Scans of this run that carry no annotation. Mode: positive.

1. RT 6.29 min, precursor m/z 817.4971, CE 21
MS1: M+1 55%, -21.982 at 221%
strong (>30%): 817.4958
weak (<5%): 116.9980 184.0734 275.2167 461.2038 479.2133 481.2295 486.2253 644.5366

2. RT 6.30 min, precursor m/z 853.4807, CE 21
strong (>30%): 853.4822
medium (5-30%): 286.9903 575.5023 576.5045
weak (<5%): 184.0733 202.0666 310.7718 491.9659

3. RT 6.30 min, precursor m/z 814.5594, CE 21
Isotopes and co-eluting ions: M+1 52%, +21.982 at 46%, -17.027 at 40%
strong (>30%): 184.0734 339.2887 361.2732 814.5531
medium (5-30%): 113.9154 204.8592 284.3159 444.9908 587.4077 747.4553

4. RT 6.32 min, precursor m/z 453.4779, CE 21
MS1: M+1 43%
strong (>30%): 50.0603 60.0808 63.8993 153.1467

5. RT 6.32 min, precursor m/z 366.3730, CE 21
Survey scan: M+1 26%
strong (>30%): 366.3728
medium (5-30%): 284.2947

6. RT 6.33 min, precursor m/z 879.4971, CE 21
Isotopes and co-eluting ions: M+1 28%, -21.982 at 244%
strong (>30%): 286.9902 879.4966
weak (<5%): 305.0009

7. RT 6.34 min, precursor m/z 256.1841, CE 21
strong (>30%): 256.1842
medium (5-30%): 194.0093

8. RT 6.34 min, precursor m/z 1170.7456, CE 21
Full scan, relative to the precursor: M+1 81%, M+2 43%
strong (>30%): 237.1121 293.1743 1170.7439
medium (5-30%): 731.4179 819.4677 843.5366 875.5284 929.4662 985.5303 1153.7157

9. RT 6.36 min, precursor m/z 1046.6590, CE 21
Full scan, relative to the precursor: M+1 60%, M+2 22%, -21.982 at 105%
strong (>30%): 1046.6587
weak (<5%): 884.6057

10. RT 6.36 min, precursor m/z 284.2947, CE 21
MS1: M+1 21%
strong (>30%): 284.2945
weak (<5%): 88.0757

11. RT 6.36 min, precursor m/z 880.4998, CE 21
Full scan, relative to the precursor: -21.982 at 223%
strong (>30%): 283.0188 622.4880
medium (5-30%): 284.0224 600.5061 621.4854
weak (<5%): 265.0090

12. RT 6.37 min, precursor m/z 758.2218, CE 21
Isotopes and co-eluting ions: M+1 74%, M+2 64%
strong (>30%): 299.0617 758.2216
medium (5-30%): 184.0734 221.0845 281.0514 355.0704 359.0285 415.0367 429.0907 503.1069

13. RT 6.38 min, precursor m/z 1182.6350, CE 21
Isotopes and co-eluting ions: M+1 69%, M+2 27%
strong (>30%): 1046.6598
medium (5-30%): 1047.6639 1182.6343

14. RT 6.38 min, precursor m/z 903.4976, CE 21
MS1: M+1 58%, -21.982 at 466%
strong (>30%): 286.9905 903.4977
weak (<5%): 626.5240

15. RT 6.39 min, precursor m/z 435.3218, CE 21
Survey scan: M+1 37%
strong (>30%): 65.0045 82.9194 243.3017 252.0656 353.8016 362.3149 372.1615 408.1950 435.3242

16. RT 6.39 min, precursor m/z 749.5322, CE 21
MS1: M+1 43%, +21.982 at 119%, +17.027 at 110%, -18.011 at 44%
strong (>30%): 184.0733 313.2735 339.2892
medium (5-30%): 88.1122 185.0765

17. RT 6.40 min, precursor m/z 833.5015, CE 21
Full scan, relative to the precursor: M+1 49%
strong (>30%): 514.4590 638.4512 697.5247 833.4993
medium (5-30%): 299.0615 355.0695 356.0712 698.5295
weak (<5%): 639.4557

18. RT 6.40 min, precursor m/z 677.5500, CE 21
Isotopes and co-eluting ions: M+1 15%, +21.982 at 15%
strong (>30%): 184.0732

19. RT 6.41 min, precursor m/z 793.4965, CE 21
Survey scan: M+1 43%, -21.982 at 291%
strong (>30%): 793.4960
weak (<5%): 148.1232 184.0733 225.2113 233.0196 437.2053 455.2151 463.2211 481.2299 693.0933

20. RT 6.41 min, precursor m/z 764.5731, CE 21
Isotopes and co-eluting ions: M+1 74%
strong (>30%): 102.1276 764.5828
medium (5-30%): 184.0737 575.5030

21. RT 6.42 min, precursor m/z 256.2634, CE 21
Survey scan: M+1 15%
strong (>30%): 256.2632
weak (<5%): 194.0093

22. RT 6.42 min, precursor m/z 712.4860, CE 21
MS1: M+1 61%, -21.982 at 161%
strong (>30%): 88.1120 712.4866
medium (5-30%): 529.4218

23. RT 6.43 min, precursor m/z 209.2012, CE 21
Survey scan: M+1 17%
strong (>30%): 209.2011
medium (5-30%): 149.0233
weak (<5%): 167.0338

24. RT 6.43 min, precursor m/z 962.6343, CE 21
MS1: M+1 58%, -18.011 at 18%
strong (>30%): 443.1700 609.2326 962.6353
medium (5-30%): 219.1741 499.2322 555.2946 563.2265 591.2224
weak (<5%): 611.3562 665.2924

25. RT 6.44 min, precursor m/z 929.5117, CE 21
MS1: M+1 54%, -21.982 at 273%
strong (>30%): 286.9900 929.5116
weak (<5%): 305.0006 793.4958

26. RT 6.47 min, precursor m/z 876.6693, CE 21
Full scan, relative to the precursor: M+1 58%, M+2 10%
strong (>30%): 102.1277 339.2893 876.6686
medium (5-30%): 184.0728 203.0859 819.5145

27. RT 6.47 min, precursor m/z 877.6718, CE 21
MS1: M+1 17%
strong (>30%): 102.1276 819.5103 877.6718
medium (5-30%): 103.1312 339.2891 340.2929 601.5176 820.5157

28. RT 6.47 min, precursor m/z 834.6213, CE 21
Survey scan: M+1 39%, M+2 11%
strong (>30%): 339.2893 834.6215
medium (5-30%): 184.0736 203.0853 283.0189
weak (<5%): 355.0701 356.0707 357.0691 698.5298

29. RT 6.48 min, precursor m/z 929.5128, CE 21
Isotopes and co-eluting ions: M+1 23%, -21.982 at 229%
strong (>30%): 283.0186 286.9898
medium (5-30%): 182.9076 287.9940 288.9947 292.7918 557.2197 671.5009 791.0588 819.5176

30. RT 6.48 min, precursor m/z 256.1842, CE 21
strong (>30%): 256.1841
medium (5-30%): 194.0093

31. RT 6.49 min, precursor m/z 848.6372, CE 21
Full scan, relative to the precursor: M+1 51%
strong (>30%): 339.2894 848.6404
medium (5-30%): 589.5198
weak (<5%): 204.8643 549.3434 723.5448

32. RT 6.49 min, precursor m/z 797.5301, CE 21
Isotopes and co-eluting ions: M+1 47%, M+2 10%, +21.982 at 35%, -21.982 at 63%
strong (>30%): 184.0733 339.2891 340.2924 459.2484 460.2512 461.2543
medium (5-30%): 120.9661 341.2959 362.2738 363.2886

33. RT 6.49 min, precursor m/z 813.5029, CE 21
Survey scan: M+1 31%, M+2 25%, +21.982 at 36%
strong (>30%): 475.2194 813.4992
medium (5-30%): 184.0734 457.2021
weak (<5%): 88.9565 136.9397 207.9974 339.2885 553.5072 675.6132

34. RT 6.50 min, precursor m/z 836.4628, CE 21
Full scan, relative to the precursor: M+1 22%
strong (>30%): 700.4880 836.4702
medium (5-30%): 146.9819 184.0732 339.2887 340.2919 495.4381 517.4221 641.4137
weak (<5%): 701.4908

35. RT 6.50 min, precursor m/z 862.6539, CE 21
strong (>30%): 264.2685 520.5083 844.6138
medium (5-30%): 252.2683 282.2788 339.2895 502.4980 538.5188 602.5229 726.5003

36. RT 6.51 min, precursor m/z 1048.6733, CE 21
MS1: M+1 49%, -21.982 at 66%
strong (>30%): 1048.6748
weak (<5%): 886.6191

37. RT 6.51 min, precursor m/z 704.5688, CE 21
strong (>30%): 184.0731

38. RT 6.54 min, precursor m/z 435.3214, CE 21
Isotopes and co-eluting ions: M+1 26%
strong (>30%): 166.9999 170.2071 310.6736 373.7846 435.3229

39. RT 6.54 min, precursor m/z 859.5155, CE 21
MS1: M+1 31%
strong (>30%): 283.0189 664.4670 723.5407 859.5261
medium (5-30%): 540.4746 577.5192
weak (<5%): 146.9822 599.5033 665.4726 724.5497

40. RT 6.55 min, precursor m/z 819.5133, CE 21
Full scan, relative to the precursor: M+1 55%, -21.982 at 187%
strong (>30%): 819.5116
medium (5-30%): 463.2193
weak (<5%): 184.0736 203.0851 339.2903 429.2398 481.2281

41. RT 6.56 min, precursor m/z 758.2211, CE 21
strong (>30%): 339.2894 758.2213
medium (5-30%): 184.0733 281.0508 299.0617 340.2925 355.0683 359.0286 415.0367 429.0880

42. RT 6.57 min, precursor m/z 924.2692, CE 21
strong (>30%): 355.0704 359.0293 371.1014 429.0889 577.5193 924.2701
medium (5-30%): 281.0526 299.0618 445.1190 889.2325

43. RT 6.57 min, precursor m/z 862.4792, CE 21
strong (>30%): 264.2685 520.5082 543.4382 667.4311 726.5040 844.6144 862.4815
medium (5-30%): 146.9818 538.5187 602.5224

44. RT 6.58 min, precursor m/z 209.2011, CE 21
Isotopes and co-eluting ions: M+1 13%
strong (>30%): 209.2011
medium (5-30%): 149.0233
weak (<5%): 167.0338

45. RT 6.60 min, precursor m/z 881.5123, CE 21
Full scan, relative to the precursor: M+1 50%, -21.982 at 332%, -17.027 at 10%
strong (>30%): 881.5128
medium (5-30%): 286.9904
weak (<5%): 305.0005

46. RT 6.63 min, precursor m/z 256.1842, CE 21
strong (>30%): 256.1841
medium (5-30%): 194.0092
weak (<5%): 88.0757

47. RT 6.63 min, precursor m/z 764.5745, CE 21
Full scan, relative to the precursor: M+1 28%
strong (>30%): 102.1276 184.0732 764.5854
weak (<5%): 623.5012

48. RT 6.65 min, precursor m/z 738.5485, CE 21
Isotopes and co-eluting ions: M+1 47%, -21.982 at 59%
strong (>30%): 738.5494
weak (<5%): 146.9818 184.0732 184.1698 203.0852 555.4371 597.4799 679.4283

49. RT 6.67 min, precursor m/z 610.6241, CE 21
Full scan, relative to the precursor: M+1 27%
strong (>30%): 74.0964 299.3058 537.5352 610.6246
medium (5-30%): 281.2951 282.2791 355.0699 356.0698
weak (<5%): 239.0951 299.0616

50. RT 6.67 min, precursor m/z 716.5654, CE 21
strong (>30%): 184.0732
weak (<5%): 698.5557

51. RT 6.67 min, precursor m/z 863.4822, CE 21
strong (>30%): 603.5339
medium (5-30%): 727.5072 863.4796
weak (<5%): 604.5372

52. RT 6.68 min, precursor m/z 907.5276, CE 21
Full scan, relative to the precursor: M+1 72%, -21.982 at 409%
strong (>30%): 907.5281
medium (5-30%): 286.9903
weak (<5%): 305.0012 463.2180 625.2715

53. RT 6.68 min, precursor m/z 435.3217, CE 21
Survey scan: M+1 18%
strong (>30%): 435.3245
medium (5-30%): 160.1008 176.9110 230.1161

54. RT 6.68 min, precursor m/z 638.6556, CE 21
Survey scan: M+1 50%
strong (>30%): 102.1277 103.1310
medium (5-30%): 283.2641 538.5389 539.5423
weak (<5%): 282.2969

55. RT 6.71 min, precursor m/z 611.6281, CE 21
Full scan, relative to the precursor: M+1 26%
strong (>30%): 74.0965 538.5379 611.6276
medium (5-30%): 281.2947 282.2791 283.2823 299.3052 300.3093 355.0695 356.0701

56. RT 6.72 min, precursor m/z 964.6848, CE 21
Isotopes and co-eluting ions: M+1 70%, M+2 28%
strong (>30%): 102.1277 603.5338 964.6868
medium (5-30%): 286.9897 907.5308
weak (<5%): 604.5396

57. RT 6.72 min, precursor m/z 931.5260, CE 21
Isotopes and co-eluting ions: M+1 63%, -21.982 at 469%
strong (>30%): 286.9903 931.5281
weak (<5%): 305.0008

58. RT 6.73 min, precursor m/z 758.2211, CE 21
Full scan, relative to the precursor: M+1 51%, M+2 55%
strong (>30%): 184.0733 758.2209
medium (5-30%): 185.0767 281.0508 299.0616 355.0702 359.0287 415.0374 429.0885 503.1064

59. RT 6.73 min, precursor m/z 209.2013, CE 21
strong (>30%): 209.2011
medium (5-30%): 149.0232
weak (<5%): 167.0340

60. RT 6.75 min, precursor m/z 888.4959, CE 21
strong (>30%): 628.5372
medium (5-30%): 341.3049 342.3080 569.4532 627.5339 693.4459 752.5198

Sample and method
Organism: Homo sapiens; human cytomegalovirus
Instrument: Thermo Orbitrap Exploris 240
Preparation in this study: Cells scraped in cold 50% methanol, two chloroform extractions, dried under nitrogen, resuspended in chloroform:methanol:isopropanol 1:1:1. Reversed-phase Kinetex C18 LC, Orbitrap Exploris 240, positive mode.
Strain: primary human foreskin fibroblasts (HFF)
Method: positive mode, reversed phase C18
Time: 72 hours post infection
Dose: 100 ug/mL
Treatment: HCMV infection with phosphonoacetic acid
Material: cultured primary fibroblast cells
Project: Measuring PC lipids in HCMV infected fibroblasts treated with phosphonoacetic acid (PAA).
